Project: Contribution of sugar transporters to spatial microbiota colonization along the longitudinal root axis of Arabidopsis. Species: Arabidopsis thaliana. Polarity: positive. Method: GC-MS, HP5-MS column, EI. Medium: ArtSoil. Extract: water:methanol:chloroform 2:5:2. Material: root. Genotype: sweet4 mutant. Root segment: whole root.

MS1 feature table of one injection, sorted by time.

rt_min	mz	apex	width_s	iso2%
14.44	128.0	4.3e3	2	-
14.44	187.1	4.1e3	2	-
14.44	170.0	3.7e3	2	-
14.44	200.0	2.8e3	2	-
14.44	227.1	1.1e4	2	-
14.44	172.0	4.0e3	2	-
14.44	186.0	3.5e3	2	-
14.46	241.1	4.1e3	2	-
14.48	179.0	1.4e4	2	-
14.48	180.0	3.8e3	2	-
14.50	247.0	3.7e3	3	-
14.50	176.0	3.5e3	2	-
14.50	245.1	1.6e4	2	-
14.50	129.0	1.5e4	3	-
14.50	246.1	7.5e3	2	-
14.50	258.0	4.7e3	2	-
14.50	172.0	4.3e3	4	-
14.50	244.1	2.7e3	4	-
14.51	231.1	6.4e3	3	-
14.51	288.1	4.7e3	2	-
14.53	242.1	6.2e3	2	-
14.53	389.1	4.3e3	2	24
14.53	307.1	2.5e4	3	17
14.53	364.2	3.6e3	2	-
14.58	345.1	7.3e3	2	-
14.58	301.1	6.0e3	2	-
14.58	222.1	3.2e3	2	-
14.58	375.1	5.9e3	2	-
14.59	220.1	2.4e4	2	-
14.59	365.1	1.7e4	2	17
14.59	221.1	1.1e4	2	-
14.59	306.1	1.1e4	2	-
14.59	89.0	9.7e3	3	-
14.59	163.1	5.9e3	2	18
14.59	197.0	4.7e3	2	-
14.59	291.1	4.2e3	2	-
14.59	177.0	3.6e3	2	-
14.59	406.1	2.8e3	2	-
14.59	466.2	2.8e3	2	-
14.59	307.1	2.6e4	3	14
14.59	117.0	2.5e4	2	-
14.59	229.1	1.7e4	2	-
14.59	435.2	1.0e4	2	22
14.59	361.1	6.4e3	2	21
14.59	169.0	6.3e3	2	-
14.59	118.0	6.0e3	2	-
14.59	113.0	5.6e3	2	-
14.59	271.1	5.6e3	2	-
14.59	233.1	5.4e3	2	-
14.59	451.2	2.9e3	2	23
14.59	88.0	2.7e3	2	-
14.59	191.1	2.5e4	2	9
14.59	143.0	2.0e4	2	-
14.59	231.1	1.3e4	2	-
14.59	230.1	1.3e4	2	-
14.59	84.0	9.7e3	2	-
14.59	141.0	8.5e3	2	-
14.59	142.0	8.5e3	3	-
14.59	160.0	8.4e3	2	-
14.59	85.1	8.4e3	2	-
14.59	114.0	6.3e3	2	-
14.59	214.1	6.1e3	2	-
14.59	241.1	5.5e3	2	-
14.59	145.1	5.4e3	2	-
14.59	156.1	5.1e3	2	-
14.59	135.0	4.7e3	3	-
14.59	119.0	4.6e3	2	-
14.59	176.0	4.3e3	2	-
14.59	270.0	3.4e3	3	-
14.59	287.1	3.2e3	2	-
14.60	159.0	2.7e4	2	-
14.60	99.0	2.7e4	2	-
14.60	259.1	2.5e4	2	-
14.60	158.0	2.1e4	2	-
14.60	246.1	2.1e4	2	-
14.60	242.1	2.1e4	2	-
14.60	203.1	2.1e4	2	-
14.60	318.1	2.0e4	2	-
14.60	102.0	2.0e4	2	-
14.60	288.1	1.9e4	2	-
14.60	115.0	1.9e4	2	-
14.60	260.1	1.7e4	2	-
14.60	302.1	1.6e4	2	-
14.60	215.1	1.5e4	2	-
14.60	86.0	1.5e4	2	-
14.60	315.1	1.4e4	2	-
14.60	175.1	1.4e4	2	-
14.60	186.1	1.3e4	2	-
14.60	257.1	1.3e4	2	-
14.60	200.1	1.2e4	2	-
14.60	329.1	1.1e4	2	-
14.60	314.1	1.1e4	2	-
14.60	303.1	9.9e3	2	-
14.60	216.1	9.6e3	2	-
14.60	199.0	9.4e3	2	-
14.60	70.0	9.3e3	2	-
14.60	285.1	8.4e3	2	-
14.60	289.1	7.6e3	2	-
14.60	155.0	7.6e3	2	-
14.60	228.0	6.7e3	2	-
14.60	198.0	6.5e3	2	-
14.60	144.0	6.3e3	2	-
14.60	161.0	5.8e3	2	-
14.60	185.0	5.5e3	2	-
14.60	213.1	5.4e3	2	-
14.60	232.0	5.3e3	2	-
14.60	227.0	4.7e3	2	-
14.60	286.1	4.2e3	2	-
14.60	128.0	4.1e3	2	-
14.60	304.2	4.1e3	2	-
14.60	272.1	4.0e3	2	-
14.60	273.1	3.9e3	2	-
14.60	170.1	3.6e3	2	-
14.60	290.1	3.3e3	2	-
14.60	340.1	2.9e3	2	-
14.60	269.0	2.8e3	2	-
14.60	168.0	2.8e3	2	-
14.60	71.1	5.5e3	3	-
14.60	208.0	5.4e3	2	-
14.60	87.0	5.1e3	2	-
14.60	341.1	4.7e3	2	-
14.60	61.0	3.6e3	3	-
14.60	256.1	3.0e3	2	-
14.60	98.0	3.0e3	3	-
14.61	364.1	3.1e3	2	-
14.64	503.3	1.5e4	2	26
14.64	403.2	1.6e4	2	23
14.64	402.2	2.8e3	2	-
14.65	160.0	5.4e3	2	-
14.68	236.0	8.5e3	1	16
14.68	482.2	4.0e3	2	-
14.68	289.1	3.8e3	3	-
14.68	435.2	3.4e3	3	30
14.68	347.1	3.1e3	3	-
14.70	231.1	2.2e4	3	-
14.70	345.1	6.8e3	3	-
14.70	178.0	6.6e3	2	-
14.70	81.0	3.5e3	3	-
14.70	169.1	1.2e4	2	-
14.70	290.1	1.0e4	2	-
14.70	317.1	7.1e3	3	-
14.70	287.1	7.0e3	2	-
14.70	271.1	5.9e3	3	-
14.70	303.1	5.0e3	3	-
14.70	361.1	4.4e3	3	-
14.70	335.1	3.2e3	2	-
14.70	397.1	3.0e3	2	-
14.70	368.1	2.9e3	2	-
14.70	219.1	2.5e4	2	-
14.70	203.1	2.1e4	2	-
14.70	146.1	1.8e4	3	-
14.70	143.0	1.4e4	2	-
14.70	243.1	1.2e4	3	-
14.70	116.0	1.1e4	2	-
14.70	159.0	1.0e4	2	-
14.70	247.1	7.1e3	3	-
14.70	87.0	6.2e3	2	-
14.70	259.1	4.0e3	3	-
14.70	255.0	3.6e3	2	-
14.70	369.1	3.5e3	2	-
14.70	346.1	3.0e3	3	-
14.70	377.1	1.6e4	2	23
14.70	185.0	3.7e3	3	-
14.70	170.0	3.4e3	3	-
14.71	241.1	3.8e3	4	-
14.74	318.2	1.4e4	2	-
14.74	432.2	3.9e3	2	-
14.74	279.1	4.6e3	2	-
14.75	130.1	2.1e4	2	-
14.75	101.0	1.0e4	2	-
14.75	177.0	9.2e3	2	-
14.75	246.1	8.7e3	2	-
14.75	186.0	7.0e3	2	-
14.75	83.0	6.4e3	2	-
14.75	210.1	6.3e3	2	-
14.75	265.1	5.7e3	2	16
14.75	344.1	5.5e3	2	-
14.75	202.1	5.5e3	2	-
14.75	270.1	4.7e3	2	-
14.75	256.1	4.2e3	2	-
14.75	193.0	4.2e3	2	-
14.75	113.0	3.9e3	3	-
14.75	235.1	3.6e3	2	-
14.75	82.0	3.4e3	2	-
14.75	106.0	3.1e3	3	-
14.75	260.1	2.8e3	2	-
14.75	277.1	2.6e4	2	-
14.75	364.2	2.4e4	2	-
14.75	89.0	2.3e4	2	-
14.75	230.1	2.0e4	2	-
14.75	262.1	1.9e4	2	12
14.75	274.1	1.8e4	2	-
14.75	216.1	1.8e4	2	-
14.75	201.1	1.8e4	2	-
14.75	190.1	1.8e4	2	-
14.75	233.1	1.6e4	2	-
14.75	221.1	1.4e4	2	14
14.75	163.0	1.4e4	2	12
14.75	365.2	1.2e4	2	20
14.75	306.1	1.2e4	2	-
